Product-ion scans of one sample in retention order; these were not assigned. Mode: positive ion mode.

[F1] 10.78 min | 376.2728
(357.2355, 18);
(344.6907, 13);
(340.2177, 33);
(339.2189, 100);
(321.2106, 67);
(311.1913, 39);
(295.1854, 18);
(293.1785, 39);
(287.7017, 17);
(265.2556, 15);
(247.2437, 13);
(224.0505, 19);
(223.0473, 45);
(181.0553, 18);
(164.1563, 13);
(149.0141, 14);
(135.1151, 16);
(134.9949, 14);
(131.0016, 52);
(112.0262, 44);
(109.9938, 13);
(97.0995, 14)

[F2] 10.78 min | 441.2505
(426.8273, 7);
(421.1558, 8);
(395.2290, 7);
(392.7870, 8);
(358.2425, 10);
(357.2297, 14);
(342.2144, 10);
(341.0459, 9);
(340.2265, 34);
(339.2193, 100);
(322.2140, 14);
(321.2094, 72);
(319.1266, 8);
(301.0555, 8);
(293.1840, 8);
(235.1288, 8);
(219.0797, 8);
(184.9483, 8);
(178.0184, 24);
(171.9708, 7);
(162.9431, 11);
(112.9883, 9)

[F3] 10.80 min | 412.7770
(360.2593, 13);
(356.2083, 12);
(347.2272, 10);
(343.3433, 8);
(343.1978, 23);
(342.2402, 12);
(341.2348, 14);
(339.2265, 15);
(338.2054, 24);
(337.2062, 100);
(319.1928, 75);
(318.1851, 9);
(311.1747, 10);
(293.1766, 9);
(283.0923, 9);
(275.0897, 9);
(233.0825, 8);
(184.0687, 13);
(166.0598, 14);
(163.0909, 9);
(163.0139, 25);
(124.9984, 21)

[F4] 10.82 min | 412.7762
(371.2225, 9);
(359.2504, 9);
(343.1865, 16);
(342.2377, 16);
(341.2472, 11);
(341.2317, 10);
(339.2132, 15);
(338.2106, 29);
(337.2038, 100);
(324.2256, 10);
(321.1975, 9);
(320.1979, 20);
(319.1941, 63);
(224.1101, 9);
(198.9653, 17);
(184.0760, 14);
(181.0259, 12);
(180.9642, 10);
(166.0592, 11);
(164.0212, 10);
(163.0145, 40);
(124.9998, 16)

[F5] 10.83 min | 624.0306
(624.0318, 4);
(622.0288, 100);
(558.0157, 4);
(541.0059, 2);
(540.0048, 15);
(477.9872, 4);
(475.9921, 4);
(455.9880, 3);
(413.9798, 3);
(393.9689, 5)

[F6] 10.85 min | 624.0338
(622.0289, 100);
(558.0174, 4);
(541.0068, 2);
(540.0062, 14);
(477.9902, 5);
(475.9949, 3);
(455.9861, 3);
(415.9713, 3);
(413.9772, 2);
(393.9690, 3);
(367.1932, 2)

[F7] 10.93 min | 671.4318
(385.2044, 6);
(369.2005, 6);
(368.1975, 29);
(367.1943, 100);
(361.2049, 3);
(351.2144, 5);
(344.1966, 3);
(343.1961, 16)

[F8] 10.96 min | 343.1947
(343.1938, 100);
(338.2051, 14);
(337.2054, 91);
(321.2214, 16);
(320.2032, 25);
(319.1942, 67);
(263.0905, 10);
(255.1259, 9);
(205.0315, 8);
(203.0567, 8);
(193.1527, 8);
(193.0877, 7);
(186.0515, 8);
(175.1479, 9);
(175.0432, 7);
(167.0375, 11);
(165.0215, 9);
(161.0577, 8);
(153.0185, 8);
(131.0172, 8);
(119.0175, 8);
(111.9830, 9)

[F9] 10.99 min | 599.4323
(356.2189, 4);
(355.2147, 10);
(339.2116, 4);
(338.2080, 21);
(337.2043, 100);
(321.2213, 3);
(320.1966, 16);
(319.1938, 69)

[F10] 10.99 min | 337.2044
(337.2042, 100);
(319.1956, 87);
(253.0727, 34);
(227.0422, 30);
(225.0427, 33);
(215.0158, 30);
(201.0068, 29);
(198.9995, 73);
(193.0030, 28);
(189.0057, 82);
(187.0003, 37);
(174.9912, 30);
(172.9900, 29);
(170.9929, 69);
(167.0059, 37);
(157.0152, 35);
(156.9854, 39);
(153.9965, 32);
(153.0181, 40);
(152.9981, 70);
(142.9951, 33);
(140.9852, 36)

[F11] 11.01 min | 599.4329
(355.2165, 6);
(339.2122, 4);
(338.2086, 19);
(337.2047, 100);
(321.2245, 3);
(321.1951, 3);
(320.1972, 13);
(319.1939, 64)

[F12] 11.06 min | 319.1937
(319.1925, 100);
(304.2099, 7);
(303.2160, 7);
(257.1020, 7);
(250.1467, 7);
(239.0956, 7);
(209.0827, 7);
(197.0823, 7);
(189.1614, 7);
(176.1508, 7);
(172.0386, 13);
(168.0445, 8);
(167.0374, 10);
(147.1142, 11);
(147.0027, 7);
(135.1174, 9);
(133.1017, 9);
(119.0167, 10);
(111.1175, 7);
(110.9937, 7);
(110.9757, 11);
(97.9631, 7)

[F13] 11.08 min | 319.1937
(319.1941, 100);
(317.1902, 8);
(282.1228, 7);
(279.2246, 7);
(270.1149, 7);
(239.0932, 11);
(187.1198, 8);
(178.9965, 7);
(167.0683, 7);
(166.0102, 7);
(163.0820, 8);
(154.9984, 7);
(153.0226, 7);
(147.1147, 11);
(137.0724, 7);
(135.0827, 7);
(133.0334, 9);
(130.0305, 7);
(128.9909, 8);
(124.9894, 7);
(110.9728, 9);
(109.1002, 7)

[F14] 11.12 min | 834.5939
(834.5882, 100);
(832.5725, 37);
(776.5203, 20);
(775.5289, 56);
(774.5284, 19);
(773.5101, 39);
(706.3871, 18);
(652.5345, 27);
(651.5304, 70);
(650.5074, 28);
(649.5108, 30);
(575.4915, 23);
(542.2803, 17);
(531.3522, 17);
(506.3567, 26);
(504.3354, 24);
(428.2305, 17);
(373.7363, 17);
(319.1970, 19);
(184.0734, 74);
(167.1172, 16);
(146.9815, 80)

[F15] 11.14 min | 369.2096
(369.2109, 100);
(367.1990, 15);
(355.9454, 12);
(339.2022, 16);
(329.1416, 12);
(324.2379, 11);
(321.2038, 19);
(321.1776, 15);
(319.2058, 17);
(317.1422, 11);
(247.9402, 13);
(239.0931, 18);
(228.0720, 12);
(227.0573, 11);
(190.0174, 11);
(176.1085, 12);
(165.0602, 11);
(165.0218, 13);
(158.0223, 13);
(104.1112, 11);
(97.9689, 16);
(62.0014, 13)

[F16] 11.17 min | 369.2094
(369.2101, 100);
(339.2144, 9);
(327.9575, 9);
(325.2054, 11);
(319.1932, 7);
(315.1393, 6);
(281.1233, 6);
(270.9135, 6);
(267.9789, 6);
(258.8617, 7);
(257.9115, 6);
(233.0828, 9);
(229.0758, 8);
(212.0679, 6);
(207.0683, 9);
(189.0591, 6);
(184.0696, 7);
(181.0538, 9);
(172.1087, 5);
(158.0242, 6);
(110.9718, 15);
(105.0066, 5)

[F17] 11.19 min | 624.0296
(624.0344, 4);
(622.0292, 100);
(558.0173, 4);
(540.0047, 16);
(477.9874, 7);
(475.9929, 4);
(455.9881, 3);
(415.9682, 3);
(413.9764, 2);
(393.9696, 3);
(331.9547, 3)

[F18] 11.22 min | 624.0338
(624.0325, 3);
(622.0286, 100);
(558.0139, 4);
(541.0116, 2);
(540.0048, 13);
(477.9892, 6);
(475.9938, 4);
(455.9861, 2);
(393.9726, 3)

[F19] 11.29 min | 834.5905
(834.5945, 100);
(832.6680, 15);
(832.5705, 32);
(777.5308, 18);
(776.5214, 33);
(775.5092, 57);
(773.4968, 32);
(771.4689, 14);
(652.5256, 45);
(651.5294, 98);
(650.5066, 21);
(649.5167, 44);
(630.5557, 32);
(629.5419, 43);
(627.5359, 20);
(575.4904, 19);
(527.4692, 16);
(506.3526, 15);
(440.7000, 14);
(298.1380, 23);
(184.0724, 62);
(146.9816, 96)

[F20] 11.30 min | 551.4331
(506.3599, 35);
(447.2879, 15);
(399.7796, 13);
(390.7938, 12);
(367.1953, 17);
(363.2194, 27);
(362.2074, 14);
(345.2111, 34);
(344.1914, 15);
(343.1875, 16);
(339.2318, 15);
(337.2013, 23);
(331.2132, 100);
(319.1926, 15);
(314.2008, 26);
(313.2037, 89);
(296.1991, 12);
(295.1951, 60);
(285.1487, 12);
(257.2482, 30);
(184.0731, 14);
(103.0700, 11)

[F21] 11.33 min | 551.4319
(507.3643, 12);
(506.3550, 47);
(447.2882, 13);
(399.8153, 17);
(363.2208, 20);
(361.2094, 14);
(349.2243, 14);
(345.2133, 23);
(343.1913, 34);
(339.2175, 27);
(332.2247, 14);
(331.2120, 77);
(319.1906, 14);
(314.2106, 30);
(313.2034, 100);
(296.2029, 24);
(295.1939, 60);
(285.2225, 18);
(275.2600, 17);
(257.2467, 41);
(247.1873, 15);
(180.9615, 12)

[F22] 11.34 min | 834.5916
(834.5957, 100);
(832.5779, 31);
(777.5338, 13);
(776.5279, 27);
(775.5207, 55);
(774.5050, 16);
(773.5089, 27);
(750.5026, 8);
(652.5336, 44);
(651.5295, 68);
(650.5111, 12);
(649.5157, 22);
(648.5444, 9);
(630.5490, 20);
(629.5443, 12);
(575.4937, 11);
(491.2378, 10);
(441.2222, 8);
(337.2042, 15);
(184.0741, 69);
(146.9808, 87);
(126.0691, 8)

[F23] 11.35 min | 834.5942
(834.5903, 81);
(832.5840, 30);
(776.5306, 43);
(775.5232, 45);
(774.5147, 12);
(773.5087, 19);
(772.1376, 8);
(655.4862, 9);
(652.5345, 24);
(651.5308, 68);
(650.5138, 21);
(649.5130, 29);
(631.6219, 8);
(630.5588, 15);
(629.5480, 13);
(506.3585, 8);
(492.2601, 9);
(437.7552, 8);
(267.2750, 8);
(229.1915, 10);
(184.0726, 41);
(146.9810, 100)

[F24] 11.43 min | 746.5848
(744.5756, 5);
(643.2441, 4);
(606.5511, 14);
(605.5494, 19);
(603.5258, 4);
(589.2096, 4);
(506.3542, 5);
(503.0448, 4);
(502.3316, 4);
(491.6959, 4);
(478.3290, 8);
(290.9482, 4);
(217.0753, 4);
(185.0755, 8);
(184.1152, 4);
(184.0725, 100);
(184.0427, 4);
(169.1586, 4);
(168.0370, 4);
(146.9830, 4);
(129.0768, 4);
(100.0794, 4)

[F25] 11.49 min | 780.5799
(723.4890, 12);
(722.5645, 6);
(721.4726, 7);
(642.5741, 9);
(641.5759, 7);
(639.5714, 9);
(599.5013, 7);
(598.5543, 7);
(578.5278, 6);
(575.5069, 7);
(446.2764, 6);
(420.3226, 6);
(389.3080, 16);
(362.2839, 9);
(361.2706, 31);
(335.3360, 8);
(330.2777, 7);
(185.0789, 7);
(184.0729, 100);
(175.1458, 6);
(146.9799, 13);
(104.1051, 7)

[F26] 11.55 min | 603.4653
(534.6927, 2);
(506.3521, 4);
(358.2310, 5);
(357.2298, 34);
(342.2179, 3);
(341.2223, 4);
(340.2244, 18);
(339.9004, 2);
(339.3943, 3);
(339.2205, 100);
(339.1010, 2);
(337.2090, 3);
(327.2101, 2);
(322.2129, 15);
(321.2090, 60);
(320.1906, 2);
(319.1948, 3);
(313.1958, 3);
(302.0681, 2);
(271.1561, 3);
(265.2536, 2);
(138.1346, 2)

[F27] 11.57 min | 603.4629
(506.3535, 2);
(359.2386, 2);
(358.2351, 11);
(357.2303, 30);
(341.2213, 3);
(340.3009, 3);
(340.2239, 27);
(339.2201, 100);
(322.2127, 16);
(321.2775, 2);
(321.2096, 69);
(319.1960, 3)

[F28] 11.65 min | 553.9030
(507.3593, 38);
(506.3600, 75);
(502.3250, 21);
(460.2217, 10);
(413.7714, 9);
(359.2515, 10);
(357.2241, 20);
(348.2283, 11);
(345.2108, 11);
(344.1900, 9);
(343.1901, 11);
(341.2366, 10);
(341.1917, 16);
(338.2029, 17);
(337.2050, 100);
(335.1909, 10);
(321.2140, 16);
(320.1941, 15);
(319.1935, 83);
(182.9696, 12);
(181.0285, 12);
(163.0194, 10)

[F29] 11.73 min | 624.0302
(624.0327, 3);
(622.0289, 100);
(558.0154, 6);
(541.0059, 3);
(540.0049, 14);
(477.9891, 6);
(475.9926, 4);
(455.9871, 2);
(415.9667, 2);
(413.9734, 3);
(393.9694, 3)

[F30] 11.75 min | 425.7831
(393.7026, 19);
(364.2224, 23);
(363.2154, 27);
(358.2751, 15);
(358.2224, 19);
(346.2135, 24);
(345.2111, 100);
(343.1898, 34);
(341.2349, 17);
(337.1999, 17);
(327.2192, 21);
(323.2287, 24);
(322.2281, 16);
(306.1323, 17);
(283.1224, 19);
(264.2723, 23);
(255.1226, 22);
(249.9202, 15);
(233.0814, 15);
(180.9588, 19);
(163.0132, 24);
(124.9973, 25)

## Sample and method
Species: Mus musculus
MS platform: maXis
Preparation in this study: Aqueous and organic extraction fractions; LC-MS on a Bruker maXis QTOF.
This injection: extract: aqueous
Title: Mouse dataset
